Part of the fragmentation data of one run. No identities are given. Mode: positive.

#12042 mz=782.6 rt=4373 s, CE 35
Product m/z | intensity %
:-: | :-:
305.5 | 31.5
343.1 | 22.7
480.4 | 47.0
502.2 | 100.0
502.8 | 25.7
506.1 | 29.8
551.2 | 59.1
589.3 | 38.3
620.4 | 19.8
633.2 | 30.8
634.2 | 26.9
673.4 | 29.8
693.3 | 22.7
746.9 | 21.2

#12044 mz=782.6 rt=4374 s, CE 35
Product m/z | intensity %
:-: | :-:
271.0 | 32.4
272.3 | 31.1
336.3 | 33.9
358.4 | 45.5
381.2 | 48.7
464.3 | 34.0
468.1 | 30.9
500.1 | 30.9
502.2 | 100.0
520.2 | 92.3
532.2 | 61.9
584.4 | 63.3
607.5 | 92.1
724.0 | 45.5

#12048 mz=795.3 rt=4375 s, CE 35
Product m/z | intensity %
:-: | :-:
409.3 | 100.0
420.2 | 4.6
635.6 | 5.1

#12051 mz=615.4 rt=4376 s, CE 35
Product m/z | intensity %
:-: | :-:
207.1 | 4.8
221.0 | 11.7
287.3 | 4.7
389.3 | 7.4
417.2 | 4.5
429.4 | 7.2
505.5 | 11.4
509.4 | 5.7
523.4 | 100.0
541.5 | 6.8
557.4 | 8.5
579.4 | 17.5
597.4 | 78.8

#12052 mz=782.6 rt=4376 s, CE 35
Product m/z | intensity %
:-: | :-:
283.9 | 31.3
403.3 | 52.6
436.1 | 28.4
458.2 | 36.2
502.5 | 43.2
509.2 | 29.9
584.6 | 38.9
590.1 | 36.5
652.3 | 100.0
671.0 | 28.4
736.2 | 43.1
738.6 | 31.4
748.4 | 28.6
750.8 | 29.9

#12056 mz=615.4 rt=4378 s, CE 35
Product m/z | intensity %
:-: | :-:
209.0 | 4.2
221.1 | 9.5
389.2 | 6.1
429.4 | 4.2
505.4 | 6.4
509.5 | 4.9
523.3 | 100.0
541.4 | 7.0
557.5 | 5.4
579.4 | 7.5
597.5 | 70.0

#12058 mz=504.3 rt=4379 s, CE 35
Product m/z | intensity %
:-: | :-:
214.9 | 14.7
258.5 | 30.0
296.4 | 13.0
325.2 | 35.8
376.4 | 11.7
378.2 | 11.5
387.0 | 11.3
436.8 | 9.6
441.0 | 29.2
458.1 | 17.0
468.8 | 11.7
469.4 | 100.0
485.9 | 20.1
486.7 | 9.0

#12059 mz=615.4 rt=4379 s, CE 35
Product m/z | intensity %
:-: | :-:
221.2 | 10.4
222.2 | 8.3
237.2 | 4.6
364.4 | 5.4
378.3 | 5.9
390.2 | 5.0
506.3 | 9.5
510.3 | 7.6
522.7 | 5.0
523.5 | 30.9
524.4 | 100.0
558.5 | 10.2
580.5 | 9.2
598.5 | 74.6

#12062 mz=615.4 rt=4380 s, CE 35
Product m/z | intensity %
:-: | :-:
221.1 | 11.8
389.2 | 6.1
411.4 | 4.1
505.3 | 9.1
509.4 | 6.3
523.4 | 100.0
541.3 | 9.3
557.4 | 8.0
579.4 | 9.4
597.4 | 56.6

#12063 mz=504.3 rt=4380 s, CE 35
Product m/z | intensity %
:-: | :-:
215.2 | 9.0
271.3 | 5.3
283.5 | 4.6
307.2 | 18.4
325.2 | 34.8
384.3 | 9.9
408.4 | 6.6
436.6 | 6.0
441.0 | 11.6
448.3 | 4.6
469.2 | 100.0
486.0 | 39.5
487.0 | 45.2
487.7 | 5.6

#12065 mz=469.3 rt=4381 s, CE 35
Product m/z | intensity %
:-: | :-:
171.2 | 8.8
173.2 | 11.7
215.2 | 19.2
231.2 | 6.8
233.3 | 18.0
275.2 | 8.6
307.2 | 100.0
323.2 | 11.8
341.2 | 11.4
349.3 | 8.4
377.3 | 7.5
415.3 | 21.1
433.3 | 19.2
451.3 | 37.8

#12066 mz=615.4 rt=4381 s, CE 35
Product m/z | intensity %
:-: | :-:
207.2 | 4.8
221.2 | 9.5
222.2 | 6.1
418.4 | 4.5
505.8 | 4.6
506.5 | 5.4
510.4 | 4.8
523.3 | 23.1
524.4 | 100.0
542.4 | 4.8
558.3 | 13.9
580.4 | 14.8
597.7 | 6.0
598.4 | 70.4

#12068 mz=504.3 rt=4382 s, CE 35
Product m/z | intensity %
:-: | :-:
188.9 | 4.0
215.3 | 7.5
233.2 | 5.0
307.1 | 10.5
325.1 | 40.8
441.1 | 10.0
469.2 | 100.0
485.3 | 7.7
486.6 | 62.8
487.4 | 9.1

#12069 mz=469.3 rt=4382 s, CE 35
Product m/z | intensity %
:-: | :-:
145.1 | 9.6
213.1 | 8.7
215.2 | 32.6
233.2 | 19.8
275.3 | 7.8
305.3 | 9.7
307.3 | 100.0
323.2 | 12.3
341.3 | 16.5
349.3 | 8.4
397.2 | 7.9
415.4 | 26.0
433.3 | 18.8
451.2 | 51.8

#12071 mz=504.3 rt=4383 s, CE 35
Product m/z | intensity %
:-: | :-:
283.2 | 12.5
299.7 | 10.2
301.3 | 52.1
312.9 | 9.1
325.2 | 10.1
387.0 | 20.6
402.9 | 11.4
431.5 | 10.6
437.6 | 10.8
442.0 | 21.6
445.2 | 9.2
469.2 | 9.9
470.2 | 100.0
487.2 | 89.3

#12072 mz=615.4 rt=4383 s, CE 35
Product m/z | intensity %
:-: | :-:
221.2 | 8.2
222.2 | 5.6
234.3 | 4.7
341.2 | 4.2
374.2 | 5.2
390.4 | 6.7
446.5 | 4.0
506.5 | 10.3
510.4 | 6.9
523.4 | 32.2
524.5 | 100.0
558.4 | 12.8
580.4 | 17.4
598.4 | 82.9

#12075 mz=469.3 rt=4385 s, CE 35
Product m/z | intensity %
:-: | :-:
159.1 | 9.3
171.1 | 7.6
173.1 | 7.8
213.1 | 10.3
215.2 | 33.1
233.1 | 14.8
305.2 | 8.2
307.2 | 100.0
323.2 | 12.4
341.3 | 17.7
377.2 | 7.3
415.3 | 24.3
433.3 | 26.1
451.2 | 42.7

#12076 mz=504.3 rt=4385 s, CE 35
Product m/z | intensity %
:-: | :-:
286.0 | 11.7
301.2 | 100.0
311.2 | 22.4
325.2 | 18.2
326.1 | 31.1
363.3 | 25.8
387.2 | 15.7
391.5 | 20.7
447.4 | 23.4
459.4 | 14.2
469.6 | 23.4
470.2 | 98.3
487.3 | 79.6
488.2 | 20.3

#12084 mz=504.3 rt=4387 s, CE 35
Product m/z | intensity %
:-: | :-:
253.0 | 10.0
269.2 | 15.5
301.0 | 38.1
308.4 | 8.7
311.1 | 8.8
323.2 | 8.6
325.2 | 13.0
326.4 | 32.3
338.7 | 12.4
357.5 | 8.8
391.0 | 9.7
470.2 | 100.0
487.1 | 87.0
487.8 | 68.4

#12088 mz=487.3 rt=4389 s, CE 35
Product m/z | intensity %
:-: | :-:
215.1 | 19.9
257.1 | 18.8
267.2 | 14.9
297.5 | 12.0
307.2 | 16.2
325.2 | 33.3
341.2 | 13.0
355.2 | 24.0
367.0 | 12.8
395.3 | 27.4
399.2 | 14.2
427.5 | 14.1
441.1 | 100.0
469.3 | 79.1

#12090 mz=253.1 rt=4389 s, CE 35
Product m/z | intensity %
:-: | :-:
129.0 | 2.3
130.0 | 1.8
151.0 | 29.7
151.9 | 11.8
225.2 | 1.7
226.1 | 1.6
238.1 | 3.5
239.1 | 3.6
253.1 | 100.0

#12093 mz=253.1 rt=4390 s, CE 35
Product m/z | intensity %
:-: | :-:
129.0 | 2.2
130.1 | 1.1
151.0 | 23.2
152.0 | 9.7
197.2 | 1.7
225.0 | 1.9
238.1 | 2.4
239.1 | 1.8
253.0 | 100.0

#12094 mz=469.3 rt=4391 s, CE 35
Product m/z | intensity %
:-: | :-:
145.1 | 7.7
173.1 | 7.7
214.1 | 16.0
215.2 | 12.2
216.2 | 27.2
233.2 | 11.7
234.1 | 16.5
307.3 | 34.8
308.3 | 100.0
324.1 | 20.8
342.3 | 19.0
416.3 | 38.5
434.3 | 26.7
452.2 | 56.7

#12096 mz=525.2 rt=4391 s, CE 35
Product m/z | intensity %
:-: | :-:
217.2 | 27.8
275.1 | 50.8
283.1 | 24.7
289.4 | 28.4
335.0 | 25.9
351.2 | 26.5
398.7 | 100.0
428.5 | 24.2
451.1 | 48.7
465.4 | 42.7
467.2 | 63.4
497.1 | 30.0
506.7 | 33.9
507.3 | 96.7

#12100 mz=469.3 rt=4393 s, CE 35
Product m/z | intensity %
:-: | :-:
215.1 | 17.4
216.2 | 35.8
232.3 | 11.3
233.3 | 9.9
234.2 | 17.1
288.4 | 12.7
307.2 | 34.0
308.2 | 100.0
324.3 | 10.3
342.2 | 18.3
378.3 | 13.0
416.4 | 46.3
434.4 | 25.0
452.2 | 49.4

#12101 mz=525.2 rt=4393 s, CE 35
Product m/z | intensity %
:-: | :-:
275.2 | 26.0
292.9 | 39.7
335.2 | 17.8
371.5 | 15.8
383.2 | 20.6
409.3 | 30.2
443.0 | 16.5
446.9 | 24.7
453.1 | 22.6
465.2 | 32.5
467.3 | 31.2
479.4 | 19.1
506.6 | 60.5
507.4 | 100.0

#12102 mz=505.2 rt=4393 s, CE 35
Product m/z | intensity %
:-: | :-:
253.3 | 26.6
283.2 | 18.1
301.2 | 100.0
308.3 | 17.1
324.9 | 18.5
325.8 | 27.1
332.9 | 17.3
419.2 | 22.9
447.2 | 19.4
455.1 | 17.5
469.3 | 58.6
470.3 | 46.6
486.7 | 69.6
487.5 | 29.9

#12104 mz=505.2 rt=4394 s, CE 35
Product m/z | intensity %
:-: | :-:
234.3 | 67.3
299.1 | 31.4
301.1 | 89.9
312.1 | 19.5
323.2 | 34.4
325.0 | 43.1
358.9 | 26.0
387.4 | 22.1
417.1 | 36.7
461.5 | 18.2
469.3 | 100.0
486.3 | 48.6
487.4 | 91.1
488.3 | 25.1

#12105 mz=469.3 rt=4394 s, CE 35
Product m/z | intensity %
:-: | :-:
160.1 | 8.3
215.2 | 13.3
216.3 | 21.7
233.0 | 9.3
234.3 | 9.6
306.1 | 10.1
307.2 | 38.9
308.3 | 100.0
324.2 | 15.4
342.3 | 16.6
398.2 | 9.1
416.2 | 33.7
434.3 | 19.9
452.2 | 49.2

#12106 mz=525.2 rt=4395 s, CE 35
Product m/z | intensity %
:-: | :-:
222.7 | 27.7
275.0 | 23.1
281.1 | 17.5
307.2 | 20.5
337.2 | 17.9
398.6 | 24.1
423.2 | 20.8
437.3 | 37.2
465.3 | 33.0
467.1 | 49.2
478.9 | 18.3
481.5 | 53.7
506.8 | 77.6
507.5 | 100.0

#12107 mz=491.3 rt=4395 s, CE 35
Product m/z | intensity %
:-: | :-:
146.9 | 12.3
235.2 | 6.2
253.2 | 4.1
309.3 | 44.1
327.3 | 45.4
473.3 | 100.0

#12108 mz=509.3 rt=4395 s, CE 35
Product m/z | intensity %
:-: | :-:
185.0 | 24.7
203.0 | 100.0
259.0 | 72.1
267.0 | 7.9
289.1 | 5.7
307.0 | 10.3
309.1 | 6.2
337.2 | 5.2
345.0 | 8.8
347.2 | 54.1
361.1 | 14.0
449.5 | 7.7
451.3 | 8.7
491.2 | 46.5

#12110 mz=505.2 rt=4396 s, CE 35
Product m/z | intensity %
:-: | :-:
177.2 | 18.6
253.0 | 42.6
254.7 | 14.2
286.4 | 14.1
301.0 | 59.2
308.3 | 21.8
325.2 | 35.5
326.1 | 14.4
445.4 | 22.3
459.4 | 20.1
469.2 | 49.5
470.2 | 58.3
486.4 | 36.6
487.3 | 100.0

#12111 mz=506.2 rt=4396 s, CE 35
Product m/z | intensity %
:-: | :-:
253.2 | 14.7
254.2 | 8.2
263.1 | 100.0
307.1 | 5.8
313.4 | 4.7
343.5 | 5.0
388.7 | 5.0
425.4 | 10.7
462.6 | 4.6
470.0 | 9.1
487.5 | 7.7

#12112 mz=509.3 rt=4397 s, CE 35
Product m/z | intensity %
:-: | :-:
185.0 | 42.4
203.0 | 100.0
223.1 | 8.9
259.1 | 91.3
329.2 | 6.9
347.2 | 92.5
348.3 | 9.7
401.2 | 11.7
413.2 | 7.6
449.1 | 7.1
451.1 | 9.0
453.5 | 8.1
463.1 | 12.8
491.3 | 56.9

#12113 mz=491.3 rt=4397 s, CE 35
Product m/z | intensity %
:-: | :-:
147.0 | 14.3
221.1 | 4.8
235.1 | 8.4
291.2 | 10.3
309.2 | 44.1
327.2 | 44.0
473.4 | 100.0

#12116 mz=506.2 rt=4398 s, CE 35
Product m/z | intensity %
:-: | :-:
147.0 | 7.0
253.0 | 38.8
254.1 | 26.7
263.3 | 100.0
302.2 | 8.3
307.3 | 15.7
391.4 | 6.3
408.5 | 6.2
410.0 | 5.1
425.5 | 15.4
452.2 | 4.5
470.1 | 7.7
487.4 | 9.9
488.3 | 8.0

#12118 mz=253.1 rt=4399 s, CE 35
Product m/z | intensity %
:-: | :-:
129.0 | 6.7
130.0 | 16.6
151.0 | 52.9
152.0 | 100.0
152.9 | 67.8
187.1 | 4.6
199.1 | 8.8
213.2 | 4.4
225.1 | 6.9
226.2 | 6.7
227.1 | 11.5
237.0 | 9.1
239.2 | 14.4
240.1 | 29.3

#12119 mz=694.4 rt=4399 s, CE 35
Product m/z | intensity %
:-: | :-:
243.2 | 18.6
261.2 | 36.3
335.4 | 14.4
352.2 | 20.7
353.2 | 100.0
409.9 | 13.1
444.2 | 13.0
449.2 | 11.6
461.1 | 12.5
497.5 | 27.6
552.2 | 9.3
637.4 | 12.4
658.9 | 16.3
676.2 | 56.2

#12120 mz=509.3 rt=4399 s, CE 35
Product m/z | intensity %
:-: | :-:
185.1 | 6.5
203.0 | 58.5
259.1 | 65.9
293.1 | 10.1
329.2 | 13.7
347.2 | 100.0
349.3 | 6.1
401.4 | 7.6
449.1 | 17.1
453.4 | 21.9
473.5 | 6.1
490.7 | 19.9
491.4 | 27.8
499.8 | 5.4

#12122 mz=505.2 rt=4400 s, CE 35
Product m/z | intensity %
:-: | :-:
153.2 | 10.1
253.1 | 63.4
254.2 | 44.4
263.1 | 100.0
263.7 | 25.4
302.2 | 17.3
307.4 | 10.4
380.4 | 9.2
431.4 | 12.3
444.3 | 9.8
447.5 | 9.2
487.4 | 22.0
488.5 | 21.1
497.2 | 10.9

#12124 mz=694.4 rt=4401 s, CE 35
Product m/z | intensity %
:-: | :-:
261.1 | 22.4
335.3 | 23.6
353.3 | 97.4
395.6 | 14.0
398.2 | 13.5
481.3 | 14.9
497.4 | 18.2
514.6 | 100.0
534.5 | 15.1
559.9 | 15.9
567.3 | 17.1
659.1 | 19.7
675.3 | 19.2
676.4 | 48.7

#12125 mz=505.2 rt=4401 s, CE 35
Product m/z | intensity %
:-: | :-:
237.2 | 12.2
253.2 | 16.5
254.2 | 31.7
255.3 | 18.8
263.4 | 100.0
277.1 | 8.7
337.2 | 8.5
419.4 | 10.6
425.8 | 23.8
433.3 | 9.2
447.2 | 15.5
449.4 | 9.1
488.4 | 8.4
489.3 | 24.2

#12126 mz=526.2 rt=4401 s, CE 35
Product m/z | intensity %
:-: | :-:
224.9 | 20.2
304.3 | 21.8
337.5 | 30.9
338.3 | 17.0
395.6 | 18.1
399.3 | 100.0
400.1 | 54.6
407.3 | 26.1
438.4 | 49.8
450.9 | 25.8
466.1 | 44.8
468.1 | 22.9
507.6 | 41.3
508.4 | 34.6

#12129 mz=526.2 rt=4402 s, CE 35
Product m/z | intensity %
:-: | :-:
298.3 | 8.6
354.3 | 16.8
380.6 | 10.6
398.9 | 12.8
399.8 | 100.0
409.9 | 14.9
419.9 | 11.7
438.3 | 15.3
439.1 | 12.3
466.6 | 25.0
467.2 | 8.8
468.2 | 22.6
507.9 | 16.1
508.6 | 33.7

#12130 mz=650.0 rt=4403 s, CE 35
Product m/z | intensity %
:-: | :-:
271.0 | 8.4
308.1 | 4.4
352.1 | 14.2
398.1 | 100.0
441.2 | 4.2
524.1 | 25.9
577.2 | 9.4
590.1 | 4.0
603.9 | 13.5
605.2 | 8.3
617.4 | 4.3
631.3 | 12.8
632.0 | 5.6

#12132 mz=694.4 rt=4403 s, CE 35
Product m/z | intensity %
:-: | :-:
255.3 | 16.6
261.2 | 23.1
335.3 | 12.5
353.2 | 100.0
441.8 | 29.5
497.5 | 24.2
520.3 | 13.8
560.1 | 21.7
613.5 | 17.7
658.0 | 11.7
659.0 | 30.2
675.3 | 13.1
676.2 | 35.2
677.1 | 14.0

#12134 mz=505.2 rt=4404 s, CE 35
Product m/z | intensity %
:-: | :-:
239.4 | 24.4
253.1 | 47.0
254.2 | 47.0
255.3 | 20.8
263.7 | 66.5
349.1 | 27.1
377.2 | 20.7
403.1 | 37.1
419.2 | 32.6
423.2 | 24.9
449.4 | 29.4
461.4 | 24.4
489.2 | 100.0
489.9 | 27.0

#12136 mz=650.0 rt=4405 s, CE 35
Product m/z | intensity %
:-: | :-:
352.1 | 10.8
398.0 | 100.0
501.2 | 5.3
519.5 | 4.7
524.1 | 57.1
533.3 | 5.7
577.6 | 6.2
604.1 | 14.7
613.3 | 4.5
615.3 | 6.3
631.2 | 8.4

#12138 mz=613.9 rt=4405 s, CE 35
Product m/z | intensity %
:-: | :-:
351.2 | 39.0
361.1 | 78.1
381.3 | 38.1
413.2 | 38.0
425.3 | 35.7
441.5 | 40.9
483.2 | 48.2
483.9 | 28.7
523.3 | 28.7
525.4 | 48.7
553.4 | 56.5
555.4 | 27.8
595.3 | 100.0
596.1 | 98.2

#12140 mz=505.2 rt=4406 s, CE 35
Product m/z | intensity %
:-: | :-:
253.2 | 40.7
254.1 | 47.9
255.1 | 13.7
263.6 | 10.7
308.6 | 9.8
339.2 | 18.3
351.3 | 17.2
377.3 | 17.2
380.9 | 16.1
419.3 | 16.4
447.2 | 55.7
449.4 | 13.1
461.0 | 12.0
489.3 | 100.0

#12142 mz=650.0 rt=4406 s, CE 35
Product m/z | intensity %
:-: | :-:
308.1 | 6.1
352.0 | 14.7
398.0 | 100.0
524.1 | 72.5
603.9 | 15.2
616.9 | 5.0
631.2 | 6.2

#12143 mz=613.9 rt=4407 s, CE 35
Product m/z | intensity %
:-: | :-:
181.0 | 36.8
309.2 | 42.5
340.0 | 40.2
361.2 | 41.8
413.2 | 45.0
481.3 | 49.0
483.2 | 46.2
494.1 | 45.1
553.3 | 68.4
568.1 | 39.9
582.6 | 45.6
588.0 | 41.0
595.4 | 100.0
596.2 | 40.3

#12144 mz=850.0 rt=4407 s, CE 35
Product m/z | intensity %
:-: | :-:
521.3 | 40.4
541.5 | 41.0
559.7 | 17.9
589.3 | 19.2
597.2 | 21.9
598.0 | 28.1
683.7 | 15.6
687.6 | 26.2
719.4 | 25.7
723.0 | 65.0
762.1 | 15.5
765.5 | 16.4
803.9 | 23.1
831.3 | 100.0

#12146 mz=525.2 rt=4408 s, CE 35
Product m/z | intensity %
:-: | :-:
311.1 | 5.3
345.0 | 5.3
356.3 | 5.0
398.4 | 25.2
399.4 | 100.0
400.3 | 51.5
404.2 | 5.6
464.2 | 4.3
466.3 | 11.9
468.4 | 4.5
492.4 | 8.1
507.6 | 13.2
508.5 | 19.1
509.5 | 7.5

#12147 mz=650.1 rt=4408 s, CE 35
Product m/z | intensity %
:-: | :-:
352.0 | 11.5
398.0 | 88.8
524.1 | 100.0
603.9 | 16.4
631.2 | 6.1

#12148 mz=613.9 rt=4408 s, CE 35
Product m/z | intensity %
:-: | :-:
253.2 | 19.0
344.1 | 34.3
361.2 | 23.4
362.1 | 27.3
412.9 | 33.3
483.3 | 79.0
498.4 | 33.6
525.5 | 25.7
537.4 | 25.6
553.4 | 65.1
568.0 | 26.4
577.2 | 19.3
595.6 | 100.0
596.5 | 34.3

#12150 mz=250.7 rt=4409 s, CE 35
Product m/z | intensity %
:-: | :-:
105.1 | 4.1
149.0 | 100.0
205.1 | 4.5
205.8 | 12.2
209.0 | 15.9
222.1 | 4.4
223.1 | 63.1
250.5 | 13.9

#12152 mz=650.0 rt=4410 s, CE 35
Product m/z | intensity %
:-: | :-:
308.0 | 6.3
352.0 | 14.3
397.9 | 100.0
524.1 | 64.6
604.0 | 14.3
631.2 | 7.6

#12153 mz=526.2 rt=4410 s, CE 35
Product m/z | intensity %
:-: | :-:
253.3 | 8.3
260.1 | 8.3
264.3 | 7.2
328.1 | 5.1
359.2 | 6.6
364.3 | 8.0
399.1 | 100.0
399.9 | 60.3
400.6 | 12.1
402.1 | 9.4
408.2 | 8.5
468.5 | 14.1
480.3 | 4.7
508.0 | 25.3

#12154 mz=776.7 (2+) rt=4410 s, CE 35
Product m/z | intensity %
:-: | :-:
411.1 | 40.0
494.1 | 26.3
506.4 | 47.2
511.4 | 23.5
524.8 | 100.0
542.0 | 27.4
565.7 | 21.8
646.0 | 23.9
678.4 | 25.5
687.4 | 28.3
713.0 | 56.4
730.5 | 21.9
740.6 | 19.3
758.5 | 40.4

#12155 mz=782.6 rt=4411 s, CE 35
Product m/z | intensity %
:-: | :-:
366.4 | 33.5
385.3 | 48.7
420.1 | 39.8
452.5 | 34.0
484.2 | 28.9
502.4 | 98.3
506.4 | 75.2
520.1 | 56.7
529.9 | 92.4
534.0 | 38.7
698.8 | 28.9
721.8 | 42.7
738.7 | 49.3
764.4 | 100.0

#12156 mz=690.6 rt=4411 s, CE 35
Product m/z | intensity %
:-: | :-:
396.6 | 47.8
438.0 | 97.9
461.7 | 49.6
462.3 | 58.6
502.8 | 49.0
528.0 | 41.5
555.9 | 80.2
600.3 | 100.0
602.6 | 51.8
644.7 | 57.5
646.4 | 60.1
647.0 | 82.2
655.1 | 88.6
658.5 | 55.7

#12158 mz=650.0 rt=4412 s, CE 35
Product m/z | intensity %
:-: | :-:
308.2 | 5.7
352.2 | 6.3
397.9 | 100.0
519.3 | 7.0
524.1 | 55.3
604.0 | 13.8
631.4 | 4.1

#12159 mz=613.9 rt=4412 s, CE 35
Product m/z | intensity %
:-: | :-:
312.9 | 33.0
361.1 | 67.5
376.3 | 36.4
413.0 | 39.4
439.2 | 27.4
441.2 | 31.5
482.5 | 32.1
483.6 | 34.7
537.6 | 40.0
539.4 | 47.0
553.2 | 39.2
567.1 | 27.2
568.0 | 32.0
595.2 | 100.0

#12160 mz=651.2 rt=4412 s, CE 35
Product m/z | intensity %
:-: | :-:
271.1 | 100.0
398.1 | 4.9
399.1 | 4.8
433.1 | 4.9
519.1 | 64.0
524.1 | 36.3
524.7 | 69.3
565.0 | 6.3

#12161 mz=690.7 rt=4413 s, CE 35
Product m/z | intensity %
:-: | :-:
310.0 | 39.2
313.4 | 41.2
375.9 | 46.1
439.0 | 42.8
537.3 | 50.2
556.2 | 49.7
572.2 | 57.0
576.5 | 41.2
583.1 | 37.3
617.6 | 48.9
618.2 | 52.7
627.2 | 51.6
650.4 | 47.0
672.5 | 100.0

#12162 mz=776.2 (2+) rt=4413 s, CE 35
Product m/z | intensity %
:-: | :-:
277.5 | 39.5
334.2 | 32.0
429.6 | 47.5
441.9 | 34.1
482.2 | 42.6
506.0 | 38.1
531.4 | 44.8
549.2 | 32.3
560.0 | 38.1
575.2 | 50.5
587.2 | 34.2
612.4 | 31.5
659.2 | 33.1
758.7 | 100.0

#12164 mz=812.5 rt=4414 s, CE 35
Product m/z | intensity %
:-: | :-:
235.0 | 57.8
251.1 | 85.6
261.0 | 24.0
263.0 | 61.3
278.9 | 76.4
306.9 | 23.1
322.9 | 100.0
350.8 | 33.4
367.1 | 39.7
411.1 | 26.5
471.1 | 22.6
650.2 | 27.7
686.2 | 27.1
794.3 | 57.9

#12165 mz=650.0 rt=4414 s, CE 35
Product m/z | intensity %
:-: | :-:
308.1 | 6.5
311.1 | 6.2
315.1 | 6.4
352.0 | 26.4
397.5 | 19.5
398.1 | 100.0
473.3 | 4.0
501.3 | 10.3
519.2 | 19.4
524.1 | 81.7
603.7 | 15.0
631.2 | 11.8
632.4 | 6.2

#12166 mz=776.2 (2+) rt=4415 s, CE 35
Product m/z | intensity %
:-: | :-:
367.1 | 40.5
409.4 | 61.4
466.3 | 35.0
469.2 | 35.6
511.2 | 52.5
525.2 | 100.0
617.9 | 48.7
620.3 | 36.7
678.6 | 41.7
679.4 | 42.5
733.6 | 40.7
758.2 | 66.9
758.9 | 58.5
1280.2 | 35.6

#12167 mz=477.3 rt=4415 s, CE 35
Product m/z | intensity %
:-: | :-:
335.3 | 100.0
459.2 | 6.0

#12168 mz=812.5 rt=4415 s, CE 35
Product m/z | intensity %
:-: | :-:
251.3 | 48.5
271.2 | 58.4
278.8 | 42.0
279.9 | 44.8
335.3 | 37.0
543.8 | 44.5
561.2 | 58.6
615.3 | 39.6
633.5 | 75.1
686.9 | 35.4
706.0 | 34.6
753.6 | 51.8
781.0 | 44.6
795.4 | 100.0

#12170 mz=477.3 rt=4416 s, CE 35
Product m/z | intensity %
:-: | :-:
335.2 | 100.0
459.3 | 7.0

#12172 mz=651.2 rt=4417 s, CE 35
Product m/z | intensity %
:-: | :-:
271.1 | 100.0
433.1 | 7.6
475.2 | 4.1
519.1 | 62.5
524.5 | 76.6
565.1 | 6.3

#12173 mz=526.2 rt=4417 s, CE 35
Product m/z | intensity %
:-: | :-:
293.5 | 4.8
354.4 | 7.2
356.2 | 12.8
357.1 | 5.0
398.7 | 11.4
399.7 | 100.0
400.5 | 11.5
420.0 | 5.5
462.4 | 8.7
467.2 | 9.4
468.3 | 8.5
469.7 | 5.1
507.3 | 10.6
508.3 | 11.1

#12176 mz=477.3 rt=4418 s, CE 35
Product m/z | intensity %
:-: | :-:
335.3 | 100.0
459.2 | 5.6

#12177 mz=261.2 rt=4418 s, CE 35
Product m/z | intensity %
:-: | :-:
145.0 | 100.0
163.0 | 68.7
243.2 | 40.3

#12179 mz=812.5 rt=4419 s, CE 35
Product m/z | intensity %
:-: | :-:
249.4 | 29.1
250.6 | 30.3
260.9 | 29.2
263.1 | 100.0
278.7 | 33.1
295.1 | 31.9
306.9 | 27.8
323.0 | 82.8
366.9 | 27.6
399.9 | 27.8
560.6 | 40.2
677.2 | 27.1
685.7 | 26.9
776.2 | 26.2

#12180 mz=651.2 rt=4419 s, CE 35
Product m/z | intensity %
:-: | :-:
271.1 | 100.0
433.0 | 4.7
519.1 | 56.2
524.4 | 45.3
525.2 | 4.4
565.2 | 4.5

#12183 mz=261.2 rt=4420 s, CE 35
Product m/z | intensity %
:-: | :-:
145.0 | 100.0
163.0 | 75.9
243.2 | 46.1

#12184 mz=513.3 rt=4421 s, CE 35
Product m/z | intensity %
:-: | :-:
171.0 | 16.8
252.9 | 100.0
255.1 | 15.6
266.8 | 24.3
325.3 | 21.3
368.3 | 15.7
374.9 | 21.3
381.1 | 20.2
383.2 | 29.6
407.4 | 15.7
439.6 | 23.4
453.5 | 20.1
477.3 | 31.3
495.4 | 38.1

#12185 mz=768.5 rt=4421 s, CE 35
Product m/z | intensity %
:-: | :-:
235.0 | 44.5
251.1 | 100.0
262.9 | 86.2
279.1 | 57.8
306.9 | 20.3
323.0 | 30.5
367.1 | 16.8
455.0 | 42.3
542.8 | 18.2
641.4 | 31.1
724.1 | 16.6
732.1 | 31.6
733.0 | 27.8
750.5 | 23.5

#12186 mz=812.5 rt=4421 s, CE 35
Product m/z | intensity %
:-: | :-:
235.1 | 58.1
263.1 | 65.8
279.0 | 100.0
323.0 | 90.7
349.4 | 25.1
351.1 | 44.6
411.1 | 37.4
560.1 | 40.9
599.4 | 21.6
650.4 | 20.4
704.4 | 71.1
734.7 | 36.8
752.5 | 30.8
795.5 | 19.6

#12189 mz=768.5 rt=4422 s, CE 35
Product m/z | intensity %
:-: | :-:
218.9 | 21.2
235.0 | 65.5
251.1 | 81.2
263.0 | 45.8
278.9 | 100.0
294.7 | 20.8
322.9 | 32.8
338.8 | 16.2
367.0 | 61.9
411.0 | 27.3
498.9 | 24.2
690.8 | 17.0
733.0 | 95.3
750.2 | 16.5

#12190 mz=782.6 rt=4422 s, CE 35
Product m/z | intensity %
:-: | :-:
361.2 | 49.3
439.4 | 73.7
446.0 | 72.0
459.1 | 51.8
502.5 | 57.0
529.6 | 100.0
563.5 | 49.5
564.6 | 75.6
631.1 | 76.2
658.3 | 65.5
722.2 | 68.6
738.7 | 76.3
760.0 | 96.8
764.4 | 51.2

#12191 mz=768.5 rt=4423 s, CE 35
Product m/z | intensity %
:-: | :-:
235.1 | 38.8
236.2 | 41.7
251.2 | 59.1
252.1 | 44.0
264.1 | 71.2
351.2 | 33.7
355.0 | 40.1
366.1 | 34.5
367.1 | 33.9
455.1 | 40.9
517.0 | 41.1
538.8 | 34.6
733.9 | 39.4
751.5 | 100.0

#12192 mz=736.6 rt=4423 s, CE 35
Product m/z | intensity %
:-: | :-:
257.1 | 40.5
271.1 | 57.4
334.2 | 33.4
519.1 | 100.0
523.5 | 34.5
524.4 | 64.6
525.2 | 41.2
574.3 | 52.6
631.6 | 43.1
651.3 | 49.4
655.3 | 31.4
683.3 | 64.9
718.5 | 68.7
719.7 | 35.4

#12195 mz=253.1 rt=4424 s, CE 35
Product m/z | intensity %
:-: | :-:
129.0 | 1.9
129.9 | 1.2
151.0 | 22.4
152.0 | 7.5
197.2 | 1.0
225.1 | 1.4
226.2 | 1.2
238.1 | 3.0
239.1 | 3.2
253.1 | 100.0

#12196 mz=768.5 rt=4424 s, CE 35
Product m/z | intensity %
:-: | :-:
219.1 | 26.5
235.0 | 51.4
251.1 | 73.5
263.1 | 100.0
265.1 | 17.6
279.0 | 69.0
294.9 | 19.6
323.0 | 92.7
365.0 | 17.3
367.0 | 35.7
411.0 | 47.0
455.0 | 24.4
673.4 | 18.3
732.7 | 50.6

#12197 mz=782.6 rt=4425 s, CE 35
Product m/z | intensity %
:-: | :-:
415.9 | 39.4
448.6 | 33.7
450.4 | 62.6
464.7 | 67.0
487.0 | 29.2
492.4 | 46.1
502.3 | 90.0
581.0 | 44.7
584.3 | 50.9
667.6 | 37.0
694.4 | 36.4
723.7 | 45.5
754.3 | 76.9
764.4 | 100.0

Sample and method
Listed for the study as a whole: Petroselinum crispum, blank sample
MS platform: LTQ-FT (Thermo Fisher Scientific)
Run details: tissue: shoot; cultivar: Paramount; organism: Petroselinum crispum; treatment: greenhouse grown, 15N labeled
Project: LC-MS analysis of parsley
